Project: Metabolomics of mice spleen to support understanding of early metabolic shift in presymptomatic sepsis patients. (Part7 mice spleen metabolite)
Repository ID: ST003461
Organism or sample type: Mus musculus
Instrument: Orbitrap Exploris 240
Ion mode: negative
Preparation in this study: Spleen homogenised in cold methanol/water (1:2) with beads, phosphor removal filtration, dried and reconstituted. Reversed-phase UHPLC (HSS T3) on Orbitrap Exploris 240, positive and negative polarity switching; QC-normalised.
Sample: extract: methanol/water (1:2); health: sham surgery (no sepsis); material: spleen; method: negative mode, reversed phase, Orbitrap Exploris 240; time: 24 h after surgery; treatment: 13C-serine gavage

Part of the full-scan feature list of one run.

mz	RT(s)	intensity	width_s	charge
149.046	80	3.5e4	5	-
311.884	80	2.5e5	3	-
145.062	80	2.5e5	3	-
283.079	80	2.5e5	3	-
344.948	80	1.1e5	3	-
283.939	80	9.5e4	4	-
263.961	80	9.3e4	3	-
110.985	80	9.1e4	3	-
269.927	80	8.8e4	3	-
299.937	80	8.7e4	3	-
345.864	80	8.2e4	3	-
266.088	80	7.2e4	3	-
220.083	80	6.8e4	3	-
308.971	80	6.0e4	3	-
313.881	80	5.9e4	3	-
232.094	80	5.9e4	3	-
346.944	80	5.8e4	3	-
354.976	80	5.7e4	3	-
301.935	80	5.5e4	3	-
284.947	80	5.3e4	3	-
365.005	80	5.0e4	3	-
254.986	80	4.2e4	3	-
380.924	80	4.1e4	3	-
289.984	80	4.0e4	4	-
152.002	81	1.4e5	3	-
110.976	81	5.0e4	3	-
262.105	82	1.6e5	3	-
368.059	82	1.3e5	3	-
157.037	82	8.9e4	3	-
179.928	82	2.6e5	3	-
304.870	82	1.6e5	17	-
189.957	82	1.2e5	3	-
181.925	82	8.4e4	3	-
225.934	82	7.6e4	2	-
288.132	82	6.7e4	3	-
274.152	82	6.5e4	3	-
134.988	83	1.1e5	18	-
172.868	83	1.1e5	10	-
315.950	83	7.0e4	3	-
138.907	83	5.1e4	5	-
289.116	83	3.9e4	3	-
189.088	84	2.6e5	3	-
126.881	84	2.1e5	10	-
215.160	84	1.9e5	3	-
157.872	84	1.9e5	5	-
206.103	84	1.9e5	3	-
170.871	84	1.6e5	10	-
170.941	84	1.5e5	53	-
136.910	84	1.4e5	9	-
339.838	84	1.3e5	12	1
128.878	84	1.2e5	10	-
273.121	84	1.2e5	3	-
183.848	84	1.1e5	11	-
313.953	84	1.0e5	3	-
146.082	84	1.0e5	2	-
105.019	84	9.8e4	3	-
152.120	84	9.7e4	3	-
256.955	84	9.1e4	17	-
349.868	84	7.5e4	4	-
238.858	84	6.6e4	4	-
323.982	84	6.0e4	3	-
334.011	84	5.6e4	3	-
210.950	84	4.5e4	10	-
210.885	84	4.4e4	5	-
159.869	84	4.4e4	10	-
153.900	84	3.8e4	5	-
98.907	84	3.7e4	4	-
193.877	84	3.7e4	5	-
248.887	84	3.6e4	4	-
246.110	84	2.1e5	3	-
154.947	84	8.2e4	54	-
215.067	84	6.8e4	4	-
334.838	84	4.2e4	9	-
200.933	84	4.1e4	27	-
240.855	84	3.9e4	9	-
100.934	86	1.5e5	4	-
235.039	86	1.2e5	3	-
213.889	86	5.7e4	3	-
123.878	86	5.4e4	4	-
111.020	86	5.0e4	2	-
287.172	86	4.9e4	3	-
143.884	86	4.3e4	10	-
347.911	86	4.1e4	3	-
293.885	86	4.1e4	4	-
343.995	87	1.6e5	6	1
345.178	87	4.7e4	3	-
287.052	87	2.7e5	3	-
185.057	87	1.7e5	3	-
389.168	87	8.1e4	3	-
203.067	88	2.7e5	3	1
293.971	88	2.5e5	3	-
283.942	88	2.5e5	4	-
219.099	88	1.9e5	3	-
258.056	88	1.8e5	2	-
417.917	88	1.8e5	2	1
283.078	88	1.7e5	2	-
259.986	88	1.6e5	3	-
285.940	88	1.5e5	3	-
267.994	88	1.2e5	3	-
257.995	88	1.2e5	3	-
220.083	88	1.2e5	3	-
247.966	88	9.1e4	3	-
239.929	88	8.7e4	3	-
88.040	88	8.6e4	3	-
295.968	88	7.9e4	3	-
259.003	88	6.6e4	3	-
319.000	88	6.6e4	4	-
119.035	88	6.5e4	3	-
258.979	88	6.4e4	3	-
99.009	88	6.0e4	3	-
266.088	88	5.0e4	3	-
228.993	88	4.4e4	3	-
249.957	89	1.1e5	3	-
274.105	89	8.8e4	3	-
308.971	89	7.1e4	3	-
260.089	89	6.7e4	4	-
365.005	89	5.2e4	3	-
580.850	89	4.9e4	3	-
344.947	89	1.2e5	4	1
239.903	89	1.1e5	16	-
354.976	89	8.0e4	4	-
565.048	89	5.6e4	5	1
155.874	90	2.5e5	6	-
219.845	90	1.9e5	6	-
229.874	90	1.8e5	16	-
273.910	90	9.9e4	3	-
237.933	90	8.8e4	3	-
336.859	90	8.1e4	5	-
275.908	90	6.1e4	3	-
267.908	90	3.5e4	5	-
161.850	91	1.6e5	4	-
163.847	91	1.5e5	4	-
209.834	91	1.3e5	4	-
187.874	91	1.3e5	4	-
219.863	91	1.2e5	6	-
123.902	91	1.2e5	6	-
129.867	91	1.1e5	6	-
238.875	91	1.1e5	3	-
153.913	91	9.7e4	6	-
189.871	91	8.2e4	4	-
213.873	91	7.6e4	4	-
257.914	91	6.8e4	13	-
228.846	91	6.6e4	4	-
123.878	91	6.3e4	6	-
293.885	91	6.1e4	3	-
143.884	91	5.7e4	4	-
165.844	91	4.9e4	4	-
265.890	91	4.8e4	4	-
141.913	91	4.7e4	4	-
230.843	91	4.7e4	4	-
210.879	91	4.6e4	3	-
157.863	91	4.6e4	4	-
145.881	91	3.6e4	8	-
199.899	91	1.2e5	4	-
511.793	91	8.6e4	4	1
223.902	91	8.0e4	6	-
148.879	91	6.9e4	4	-
91.912	91	5.4e4	4	-
220.909	91	5.3e4	4	-
240.872	91	4.1e4	4	-
252.916	91	3.8e4	4	-
283.856	91	3.6e4	5	-
129.936	92	2.5e5	3	-
302.055	92	1.2e5	3	-
173.926	92	1.1e5	4	-
144.923	92	8.2e4	4	-
85.947	92	7.0e4	4	-
352.854	92	6.3e4	5	-
146.931	92	4.2e4	13	-
232.931	93	2.4e5	3	-
233.078	93	2.3e5	2	-
185.057	93	2.0e5	2	-
316.000	93	1.8e5	2	-
130.062	93	1.7e5	3	-
188.941	93	1.6e5	3	1
128.035	93	1.4e5	2	-
229.937	93	1.2e5	3	-
246.110	93	1.1e5	3	-
157.931	93	1.0e5	3	-
185.947	93	9.4e4	3	-
143.952	93	8.6e4	3	-
222.098	93	7.3e4	3	-
141.936	93	6.8e4	3	-
375.188	93	6.7e4	2	-
189.940	93	5.2e4	3	-
71.014	94	2.7e5	3	-
85.030	94	2.2e5	3	-
229.048	94	2.1e5	2	-
210.983	94	1.9e5	2	-
236.005	94	1.4e5	3	-
355.009	94	1.3e5	3	-
219.015	94	1.2e5	3	-
162.982	94	1.2e5	5	-
87.009	94	1.1e5	3	-
113.989	94	9.1e4	4	-
175.025	94	8.3e4	3	-
237.025	94	7.6e4	3	-
83.014	94	7.3e4	3	-
250.003	94	6.4e4	2	-
145.014	94	4.5e4	2	-
289.937	94	2.2e5	5	1
435.958	94	2.1e5	3	-
471.935	94	1.6e5	3	-
335.942	94	1.4e5	5	-
306.989	94	1.1e5	3	-
272.934	94	7.0e4	3	-
417.948	94	6.5e4	3	-
453.924	94	6.3e4	3	-
473.932	94	5.7e4	2	-
435.867	94	4.9e4	4	-
448.876	94	3.9e4	4	-
358.045	95	2.3e5	3	-
279.908	95	2.1e5	6	1
325.913	95	2.0e5	6	1
319.878	95	5.3e4	5	-
338.891	95	4.0e4	6	-
115.004	96	7.8e4	4	-
351.861	96	5.5e4	3	-
353.858	96	4.9e4	6	-
178.884	96	3.6e4	6	-
221.902	96	6.4e4	3	-
257.819	97	6.6e4	15	-
257.914	98	7.5e4	30	-
496.790	99	4.3e4	14	-
123.902	100	1.4e5	6	-
533.222	100	7.5e4	3	-
100.934	102	2.5e5	8	-
129.936	102	2.3e5	8	-
116.929	102	2.2e5	43	-
163.847	102	1.8e5	12	-
219.863	102	1.6e5	12	-
187.874	102	1.5e5	12	-
129.867	102	1.3e5	12	-
173.926	102	9.3e4	9	-
213.873	102	9.3e4	12	-
144.923	102	8.6e4	9	1
460.205	102	7.8e4	4	-
195.811	102	7.7e4	9	-
265.890	102	7.5e4	12	-
143.884	102	7.2e4	12	-
85.947	102	6.3e4	8	-
283.856	102	6.2e4	12	-
252.916	102	6.2e4	12	-
165.844	102	6.0e4	9	-
242.887	102	5.5e4	12	-
119.908	102	5.4e4	4	-
199.805	102	4.8e4	29	-
145.881	102	4.7e4	12	-
230.843	102	4.4e4	13	-
146.046	103	5.5e4	4	-
270.911	103	4.7e4	2	-
210.879	103	4.6e4	14	-
169.907	104	5.0e4	13	-
511.793	105	1.2e5	29	-
656.715	105	6.9e4	12	1
494.790	105	5.8e4	28	1
246.965	105	3.8e4	14	-
155.874	105	2.8e5	21	-
201.136	105	2.6e5	3	-
180.900	105	1.8e5	27	-
163.941	105	1.7e5	30	-
336.859	105	1.5e5	22	1
498.785	105	4.5e4	12	-
98.907	105	4.0e4	21	-
229.874	106	2.1e5	14	-
157.872	106	1.8e5	21	-
136.863	106	1.7e5	21	-
307.856	106	1.5e5	28	-
136.910	106	1.3e5	20	-
344.866	106	8.0e4	15	-
159.869	106	5.7e4	6	-
326.830	106	5.2e4	22	-
461.795	106	4.0e4	12	1
153.900	106	4.0e4	17	-
210.884	106	4.0e4	21	-
212.882	106	3.9e4	19	-
416.797	106	3.6e4	7	-
251.913	106	3.5e4	5	-
334.838	107	5.5e4	15	-
453.786	107	5.4e4	12	1
230.115	107	2.4e5	3	1
238.875	107	1.4e5	12	-
223.902	107	1.2e5	12	-
465.787	107	1.0e5	29	1
134.988	107	1.0e5	30	-
133.907	107	1.0e5	28	-
248.904	107	9.0e4	13	-
352.854	107	5.9e4	13	-
205.936	107	4.9e4	17	-
315.864	107	4.8e4	13	-
179.936	108	1.2e5	30	-
159.894	109	4.2e4	30	-
126.881	109	1.6e5	7	-
143.935	109	1.5e5	15	-
101.941	109	1.4e5	30	-
213.918	109	7.8e4	3	-
273.972	109	7.4e4	3	-
276.913	109	5.4e4	3	-
203.889	109	4.9e4	5	-
229.937	109	4.7e4	9	-
175.942	109	4.2e4	10	-
288.078	110	2.7e5	3	-
262.003	110	2.7e5	3	-
328.982	110	2.6e5	3	1
400.055	110	2.4e5	3	-
419.933	110	2.3e5	3	1
270.010	110	2.0e5	3	-
240.937	110	1.4e5	3	-
251.973	110	1.4e5	3	-
582.866	110	1.4e5	3	1
226.996	110	1.2e5	3	-
307.000	110	1.1e5	3	-
128.878	110	1.0e5	15	-
242.934	110	1.0e5	3	-
374.987	110	1.0e5	3	-
252.962	110	8.7e4	3	-
318.953	110	8.3e4	3	-
258.999	110	8.1e4	3	-
103.920	110	7.4e4	14	-
349.868	110	6.7e4	22	-
373.927	110	6.1e4	3	-
378.929	110	5.7e4	3	-
407.932	110	5.5e4	3	-
241.945	110	5.3e4	3	-
228.994	110	4.9e4	3	-
278.910	110	4.6e4	3	-
277.984	110	4.5e4	3	-
87.925	110	4.2e4	17	-
157.931	110	4.0e4	10	-
284.992	110	3.9e4	3	-
299.919	110	3.8e4	10	-
106.944	110	3.6e4	5	-
276.139	111	1.1e5	3	-
158.908	111	6.1e4	9	-
146.931	111	4.9e4	14	-
138.907	111	4.6e4	21	-
162.893	111	6.4e4	27	-
160.893	111	4.8e4	28	-
156.895	111	3.6e4	25	-
303.913	112	8.3e4	14	-
148.879	112	8.2e4	28	-
226.901	112	5.7e4	14	-
293.885	113	9.5e4	14	-
252.916	113	7.8e4	15	-
463.794	113	4.5e4	14	-
323.029	114	4.3e4	3	-
329.966	114	2.7e5	3	-
173.093	114	1.4e5	2	-
303.029	114	1.1e5	3	-
305.029	114	9.1e4	2	-
415.183	114	5.7e4	3	-
272.173	115	2.8e5	3	-
239.903	115	1.4e5	28	-
183.848	115	6.9e4	15	-
339.838	115	6.5e4	13	-
189.858	115	5.4e4	13	-
275.880	115	4.7e4	15	-
238.858	115	4.7e4	14	-
346.865	115	3.9e4	32	-
267.848	115	3.8e4	16	-
193.877	115	3.7e4	6	-
248.887	115	3.6e4	14	-
92.920	115	3.5e4	13	-
170.871	116	1.3e5	21	-
256.955	116	1.0e5	20	-
164.836	116	9.9e4	14	-
172.868	116	9.4e4	21	-
187.861	116	7.8e4	15	-
170.833	116	7.4e4	21	-
272.958	116	6.5e4	3	-
185.845	116	5.7e4	11	-
172.830	116	4.8e4	21	-
304.984	116	4.7e4	3	-
197.890	116	4.5e4	18	-
192.034	116	3.8e4	3	-
231.871	116	7.4e4	30	-
178.018	116	6.7e4	3	-
128.035	116	5.4e4	3	-
265.851	116	5.2e4	15	-
182.897	116	5.2e4	28	-
168.836	116	5.1e4	24	-
219.845	117	2.1e5	15	-
221.842	117	1.4e5	15	-
257.819	117	8.7e4	14	-
240.872	117	4.8e4	14	-
161.850	118	2.0e5	14	-
197.808	118	1.1e5	20	-
255.822	118	8.7e4	14	-
228.846	118	7.1e4	14	-
244.167	118	6.1e4	3	-
283.856	118	5.6e4	14	-
285.853	118	3.5e4	14	-
209.834	118	1.7e5	14	-
274.141	118	1.5e5	3	-
265.890	118	8.1e4	14	-
165.844	118	6.3e4	14	-
275.919	118	6.3e4	14	-
119.908	118	6.1e4	4	-
355.910	118	4.0e4	4	-
353.913	118	4.0e4	4	-
